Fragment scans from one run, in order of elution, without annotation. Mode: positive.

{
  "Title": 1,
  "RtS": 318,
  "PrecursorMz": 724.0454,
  "mass_to_charge": [146.9820, 184.0678, 450.2998, 500.4735, 540.4751, 541.4903, 664.4700, 665.4692, 721.2439, 724.0484],
  "abundance": [4, 4, 3, 5, 88, 16, 100, 33, 2, 4]
}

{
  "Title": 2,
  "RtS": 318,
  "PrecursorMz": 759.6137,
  "mass_to_charge": [184.0727, 363.2963, 364.3038, 574.4849, 618.5055, 618.5331, 640.4647, 699.5395, 699.5871, 701.5574],
  "abundance": [19, 3, 3, 2, 5, 2, 3, 18, 2, 100]
}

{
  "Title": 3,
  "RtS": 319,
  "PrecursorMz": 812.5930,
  "mass_to_charge": [184.0724, 623.5099, 627.5277, 671.4910, 727.5193, 752.4673, 754.5320, 794.5626, 794.5973, 812.5859],
  "abundance": [16, 3, 4, 2, 3, 2, 100, 13, 4, 99]
}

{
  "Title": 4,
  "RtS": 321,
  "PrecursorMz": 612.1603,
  "mass_to_charge": [223.0632, 266.9967, 281.0514, 297.0834, 355.0688, 371.1087, 373.0911, 595.1422, 595.3308, 612.1644],
  "abundance": [22, 10, 72, 43, 85, 9, 7, 20, 12, 100]
}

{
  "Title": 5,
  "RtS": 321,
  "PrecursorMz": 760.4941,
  "mass_to_charge": [184.0730, 575.5031, 601.5067, 619.4720, 641.4811, 700.5441, 701.5538, 702.5627, 742.5250, 760.4900],
  "abundance": [30, 62, 7, 83, 4, 31, 8, 61, 4, 100]
}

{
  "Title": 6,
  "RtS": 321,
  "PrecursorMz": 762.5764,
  "mass_to_charge": [184.0723, 573.4854, 704.5228, 762.5745],
  "abundance": [15, 1, 100, 30]
}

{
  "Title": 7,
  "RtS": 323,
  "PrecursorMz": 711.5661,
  "mass_to_charge": [59.0625, 528.4745, 652.4685],
  "abundance": [8, 55, 100]
}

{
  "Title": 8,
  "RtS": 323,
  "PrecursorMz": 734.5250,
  "mass_to_charge": [184.0730, 313.2740, 339.2900, 480.3075, 549.4890, 575.5041, 676.5169, 676.5500, 716.5612, 726.5129],
  "abundance": [32, 3, 18, 3, 100, 4, 9, 3, 6, 5]
}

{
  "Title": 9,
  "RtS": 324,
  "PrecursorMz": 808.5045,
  "mass_to_charge": [184.0729, 521.4718, 623.4996, 649.4626, 649.4960, 667.5135, 678.4731, 726.5045, 750.5522, 790.5346],
  "abundance": [20, 6, 100, 7, 6, 6, 6, 44, 8, 8]
}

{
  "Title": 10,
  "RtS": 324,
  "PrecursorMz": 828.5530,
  "mass_to_charge": [184.0722, 810.5959, 828.5593],
  "abundance": [15, 11, 100]
}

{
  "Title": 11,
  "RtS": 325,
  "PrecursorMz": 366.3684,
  "mass_to_charge": [88.0784, 88.1130, 201.0463, 279.0957, 284.2946, 299.2787, 317.2880, 331.3294, 349.3201, 349.3502],
  "abundance": [3, 100, 2, 5, 3, 3, 3, 2, 11, 2]
}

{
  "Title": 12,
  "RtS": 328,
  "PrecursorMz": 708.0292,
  "mass_to_charge": [124.9978, 184.0721, 185.0714, 186.0781, 652.4709, 689.5451, 689.5742, 704.4815, 704.5206, 704.5571],
  "abundance": [9, 100, 24, 21, 29, 68, 21, 23, 85, 24]
}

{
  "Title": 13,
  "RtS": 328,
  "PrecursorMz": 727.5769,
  "mass_to_charge": [146.9805, 184.0724, 522.4565, 543.4391, 544.4407, 667.4235, 668.4360],
  "abundance": [7, 100, 10, 6, 38, 5, 68]
}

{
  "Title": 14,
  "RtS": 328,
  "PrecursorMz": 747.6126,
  "mass_to_charge": [184.0715, 301.1406, 469.3573, 575.5010, 689.5601, 729.5173, 747.6024],
  "abundance": [27, 2, 2, 6, 100, 1, 27]
}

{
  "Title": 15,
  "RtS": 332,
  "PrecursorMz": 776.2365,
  "mass_to_charge": [184.0725, 355.0691, 371.1011, 429.0892, 445.1208, 593.4532, 717.4475, 718.5357, 730.5377, 776.2314],
  "abundance": [19, 27, 29, 14, 16, 29, 29, 18, 22, 100]
}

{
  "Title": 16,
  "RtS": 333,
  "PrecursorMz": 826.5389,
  "mass_to_charge": [184.0727, 621.4858, 643.4658, 767.4633, 768.5600, 808.5850, 826.5468],
  "abundance": [5, 1, 14, 12, 1, 11, 100]
}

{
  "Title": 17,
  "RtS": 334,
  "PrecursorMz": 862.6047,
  "mass_to_charge": [184.0723, 602.5222, 731.5521, 804.5542, 845.4764, 862.6060],
  "abundance": [10, 2, 1, 100, 1, 29]
}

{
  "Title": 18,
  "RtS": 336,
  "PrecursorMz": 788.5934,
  "mass_to_charge": [184.0732, 647.5019, 730.5386, 770.5676, 788.5927],
  "abundance": [14, 2, 100, 1, 24]
}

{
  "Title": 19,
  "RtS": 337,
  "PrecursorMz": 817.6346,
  "mass_to_charge": [184.0730, 219.1731, 308.1227, 339.2898, 340.2929, 363.2875, 364.2912, 730.5362, 744.4551, 800.5478],
  "abundance": [12, 11, 4, 16, 12, 11, 12, 100, 8, 15]
}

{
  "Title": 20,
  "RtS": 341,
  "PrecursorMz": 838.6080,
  "mass_to_charge": [184.0724, 653.5399, 697.5120, 780.5541, 838.6053],
  "abundance": [11, 1, 1, 100, 24]
}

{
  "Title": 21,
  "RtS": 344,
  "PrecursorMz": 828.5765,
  "mass_to_charge": [184.0730, 339.2910, 375.2882, 504.3478, 522.3585, 645.4891, 770.5587, 793.5421, 810.6036, 811.5516],
  "abundance": [40, 16, 10, 2, 5, 4, 8, 3, 100, 4]
}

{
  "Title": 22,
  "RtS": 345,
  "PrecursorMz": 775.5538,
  "mass_to_charge": [184.0736, 185.0797, 339.2898, 590.5184, 603.5317, 634.4758, 757.5392, 775.5631],
  "abundance": [10, 2, 95, 2, 2, 2, 4, 100]
}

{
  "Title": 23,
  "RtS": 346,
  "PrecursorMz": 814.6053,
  "mass_to_charge": [184.0730, 629.5487, 673.5150, 756.5542, 796.5871, 814.6035],
  "abundance": [12, 1, 2, 100, 2, 32]
}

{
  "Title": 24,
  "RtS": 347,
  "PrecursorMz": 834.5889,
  "mass_to_charge": [184.0717, 563.3564, 576.3720, 647.4531, 649.5192, 675.4747, 676.4596, 703.5728, 704.4849, 834.5821],
  "abundance": [12, 2, 1, 3, 13, 5, 3, 3, 2, 100]
}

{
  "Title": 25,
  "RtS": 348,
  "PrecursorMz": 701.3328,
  "mass_to_charge": [184.0740, 286.2572, 559.4526, 559.4695, 559.4946, 560.4713, 560.4899, 560.5005],
  "abundance": [63, 10, 11, 11, 7, 100, 24, 14]
}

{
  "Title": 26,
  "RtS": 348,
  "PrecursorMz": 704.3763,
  "mass_to_charge": [86.0976, 125.0002, 166.0629, 184.0732, 184.9643, 185.0756, 503.5036, 627.4956, 686.5695, 702.3315],
  "abundance": [4, 9, 2, 100, 2, 44, 2, 1, 17, 8]
}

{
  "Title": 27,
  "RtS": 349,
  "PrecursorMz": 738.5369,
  "mass_to_charge": [311.2589, 330.2799, 597.4880],
  "abundance": [10, 1, 100]
}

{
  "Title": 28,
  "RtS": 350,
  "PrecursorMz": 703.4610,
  "mass_to_charge": [86.0978, 125.0001, 184.0729, 184.8564, 184.9622, 185.0663, 185.1678, 502.4967, 685.5643, 701.3320],
  "abundance": [5, 11, 100, 9, 8, 5, 7, 3, 28, 12]
}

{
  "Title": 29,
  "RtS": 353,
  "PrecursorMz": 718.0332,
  "mass_to_charge": [124.9995, 184.0726, 538.5234, 556.5302, 576.5012, 669.4443, 699.5573, 706.5419, 707.5404, 718.0316],
  "abundance": [2, 100, 2, 3, 2, 3, 7, 15, 13, 4]
}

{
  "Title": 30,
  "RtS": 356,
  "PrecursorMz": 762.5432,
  "mass_to_charge": [184.0720, 186.0513, 573.4987, 577.5168, 579.4973, 621.4874, 703.4701, 704.5786, 757.5631],
  "abundance": [3, 4, 1, 100, 2, 54, 1, 5, 1]
}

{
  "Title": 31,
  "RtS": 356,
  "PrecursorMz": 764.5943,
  "mass_to_charge": [184.0728, 337.2738, 579.5226, 623.5035, 706.5390],
  "abundance": [18, 7, 3, 80, 100]
}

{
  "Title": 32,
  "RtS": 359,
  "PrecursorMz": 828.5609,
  "mass_to_charge": [146.9805, 184.0725, 524.3602, 623.5064, 645.4830, 769.4785, 770.5674, 810.6048, 828.5538],
  "abundance": [1, 5, 1, 1, 12, 10, 14, 6, 100]
}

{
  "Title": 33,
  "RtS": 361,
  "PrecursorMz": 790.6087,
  "mass_to_charge": [184.0733, 369.3516, 404.3875, 649.5095, 732.5541, 790.6057],
  "abundance": [14, 5, 1, 4, 100, 19]
}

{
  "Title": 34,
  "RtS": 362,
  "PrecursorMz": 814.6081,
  "mass_to_charge": [184.0739, 341.3057, 342.3119, 343.3152, 627.5341, 628.5355, 629.5407, 673.5127, 754.5387, 756.5547],
  "abundance": [9, 4, 5, 2, 12, 19, 100, 5, 3, 82]
}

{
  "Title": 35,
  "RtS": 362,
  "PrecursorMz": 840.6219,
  "mass_to_charge": [184.0738, 651.5364, 782.5693, 840.6193],
  "abundance": [12, 1, 100, 20]
}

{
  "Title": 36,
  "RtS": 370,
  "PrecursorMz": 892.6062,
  "mass_to_charge": [184.0717, 341.3037, 389.3047, 615.5338, 809.5936, 833.5759, 833.6064, 834.5909, 875.5732, 892.6048],
  "abundance": [4, 3, 8, 100, 2, 4, 2, 32, 14, 24]
}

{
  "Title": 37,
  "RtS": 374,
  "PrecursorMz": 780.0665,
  "mass_to_charge": [184.0718, 185.0761, 575.5034, 591.5363, 597.4851, 721.4794, 733.5605, 758.5721, 759.5773, 760.5760],
  "abundance": [43, 7, 19, 7, 80, 85, 8, 100, 47, 23]
}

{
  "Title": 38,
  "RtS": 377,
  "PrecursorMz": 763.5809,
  "mass_to_charge": [184.0726, 185.0756, 186.0779, 578.5211, 622.4859, 623.5018, 720.4720, 746.5716, 758.5726, 763.5793],
  "abundance": [7, 2, 4, 13, 4, 16, 2, 4, 5, 100]
}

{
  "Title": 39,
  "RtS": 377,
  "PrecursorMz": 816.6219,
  "mass_to_charge": [184.0730, 629.5395, 630.5558, 631.5591, 673.5198, 674.5237, 675.5286, 758.5723, 808.5924, 816.6325],
  "abundance": [12, 1, 3, 14, 2, 4, 33, 100, 4, 13]
}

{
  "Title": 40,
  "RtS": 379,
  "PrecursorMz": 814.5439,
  "mass_to_charge": [341.3024, 376.2848, 385.2744, 627.5344, 628.5361, 629.5496, 673.5173, 814.5497],
  "abundance": [1, 1, 2, 2, 3, 82, 41, 100]
}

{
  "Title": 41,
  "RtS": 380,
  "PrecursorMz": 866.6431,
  "mass_to_charge": [184.0727, 681.5723, 808.5844, 866.6356],
  "abundance": [11, 1, 100, 21]
}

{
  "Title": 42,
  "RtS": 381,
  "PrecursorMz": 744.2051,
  "mass_to_charge": [184.0722, 185.0736, 313.2746, 547.4700, 549.4876, 575.5043, 600.5070, 601.5102, 602.5151, 603.5144],
  "abundance": [89, 9, 25, 7, 7, 19, 12, 57, 59, 100]
}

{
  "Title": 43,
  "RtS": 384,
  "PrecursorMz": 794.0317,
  "mass_to_charge": [184.0738, 625.5240, 649.5208, 651.5356, 652.5338, 653.5467, 735.5555, 784.5947, 785.5786, 786.5831],
  "abundance": [16, 19, 15, 17, 100, 13, 17, 17, 22, 17]
}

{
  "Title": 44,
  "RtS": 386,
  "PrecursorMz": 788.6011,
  "mass_to_charge": [164.0071, 184.0722, 185.0754, 186.0779, 187.0797, 603.5329, 625.5208, 647.5002, 665.5117, 745.4799],
  "abundance": [7, 53, 19, 19, 6, 23, 12, 100, 5, 50]
}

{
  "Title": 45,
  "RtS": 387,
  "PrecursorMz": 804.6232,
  "mass_to_charge": [184.0721, 457.1987, 576.5169, 649.5193, 663.5382, 746.5681, 746.6395, 761.4461, 761.4778, 786.6319],
  "abundance": [18, 1, 2, 28, 4, 100, 1, 5, 2, 1]
}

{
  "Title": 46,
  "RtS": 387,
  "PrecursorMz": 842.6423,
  "mass_to_charge": [184.0722, 657.5729, 784.5842, 842.6354],
  "abundance": [12, 3, 100, 21]
}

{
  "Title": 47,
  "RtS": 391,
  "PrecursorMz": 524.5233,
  "mass_to_charge": [236.2361, 238.2521, 250.2527, 256.2641, 264.2675, 268.2626, 476.4849, 488.4820, 506.4938],
  "abundance": [2, 7, 69, 2, 7, 10, 3, 10, 100]
}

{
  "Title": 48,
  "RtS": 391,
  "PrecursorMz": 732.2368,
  "mass_to_charge": [124.9994, 184.0732, 185.0759, 591.5222, 714.5995, 730.2756],
  "abundance": [2, 100, 13, 1, 3, 1]
}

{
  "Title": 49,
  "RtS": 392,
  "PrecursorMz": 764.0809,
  "mass_to_charge": [86.0983, 124.9981, 184.0731, 185.0760, 186.0768, 187.0783, 579.5336, 623.5039, 761.1404],
  "abundance": [3, 4, 100, 37, 31, 4, 48, 32, 2]
}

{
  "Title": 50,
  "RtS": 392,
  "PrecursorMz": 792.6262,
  "mass_to_charge": [184.0727, 365.3061, 605.5477, 606.5537, 607.5554, 650.5199, 651.5338, 734.5696, 784.5801],
  "abundance": [25, 3, 1, 2, 8, 2, 100, 52, 2]
}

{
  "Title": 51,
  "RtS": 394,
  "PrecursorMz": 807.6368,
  "mass_to_charge": [146.9805, 184.0731, 602.5270, 623.4999, 624.5024, 747.4861, 748.4974],
  "abundance": [6, 17, 10, 15, 92, 9, 100]
}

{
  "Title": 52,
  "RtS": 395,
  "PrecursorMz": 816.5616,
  "mass_to_charge": [385.2722, 629.5432, 630.5546, 631.5613, 675.5327, 816.5558],
  "abundance": [1, 1, 3, 17, 87, 100]
}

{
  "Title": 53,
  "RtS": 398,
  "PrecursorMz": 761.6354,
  "mass_to_charge": [86.0972, 124.9996, 184.0724, 184.8561, 184.9617, 185.0745, 496.3402, 497.3443, 578.5213, 759.1611],
  "abundance": [5, 11, 100, 6, 7, 42, 3, 4, 3, 23]
}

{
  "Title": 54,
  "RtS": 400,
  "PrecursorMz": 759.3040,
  "mass_to_charge": [184.0725, 185.0768, 186.0814],
  "abundance": [100, 14, 3]
}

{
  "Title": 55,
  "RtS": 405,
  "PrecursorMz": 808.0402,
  "mass_to_charge": [146.9821, 184.0732, 185.0763, 467.2511, 603.5356, 625.5146, 749.5104, 786.5966, 787.6009, 788.6125],
  "abundance": [7, 46, 5, 6, 20, 76, 94, 67, 100, 49]
}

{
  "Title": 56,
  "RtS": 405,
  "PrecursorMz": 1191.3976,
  "mass_to_charge": [184.0726, 786.6010, 787.6085, 788.6008, 788.6286, 808.5882, 809.5917, 810.5988, 811.6155, 1191.3901],
  "abundance": [9, 100, 33, 5, 4, 25, 26, 55, 5, 26]
}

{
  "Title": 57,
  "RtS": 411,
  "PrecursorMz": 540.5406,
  "mass_to_charge": [253.2753, 264.2681, 265.2724, 266.2756, 282.2809, 283.2819, 284.2841, 492.5029, 504.5083, 522.5176],
  "abundance": [3, 20, 35, 20, 3, 5, 3, 3, 9, 100]
}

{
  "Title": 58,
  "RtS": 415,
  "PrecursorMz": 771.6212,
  "mass_to_charge": [184.0727, 341.3036, 342.3078, 343.3118, 344.3145, 627.5379, 628.5381, 629.5424, 630.5447],
  "abundance": [3, 3, 5, 4, 2, 2, 25, 21, 100]
}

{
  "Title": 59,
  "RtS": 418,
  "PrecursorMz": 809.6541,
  "mass_to_charge": [184.0729, 626.5192, 668.5620, 750.5219, 791.6443, 809.6508],
  "abundance": [28, 2, 1, 2, 1, 100]
}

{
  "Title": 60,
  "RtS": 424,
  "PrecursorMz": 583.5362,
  "mass_to_charge": [283.2273, 284.2293, 285.2427, 286.2452, 311.2580, 312.2621, 339.2880, 340.2930, 548.4760, 566.4857],
  "abundance": [5, 5, 10, 10, 54, 61, 13, 16, 100, 9]
}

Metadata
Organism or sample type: Homo sapiens
Material: HuH-7_Lok liver cell line cells
Medium: delipidated serum DMEM
Dose: 200 µM oleate for 24 h
Treatment: BSA-oleate
Strain: HuH-7_Lok
Genotype: GCKR knockdown (shRNA)
Title: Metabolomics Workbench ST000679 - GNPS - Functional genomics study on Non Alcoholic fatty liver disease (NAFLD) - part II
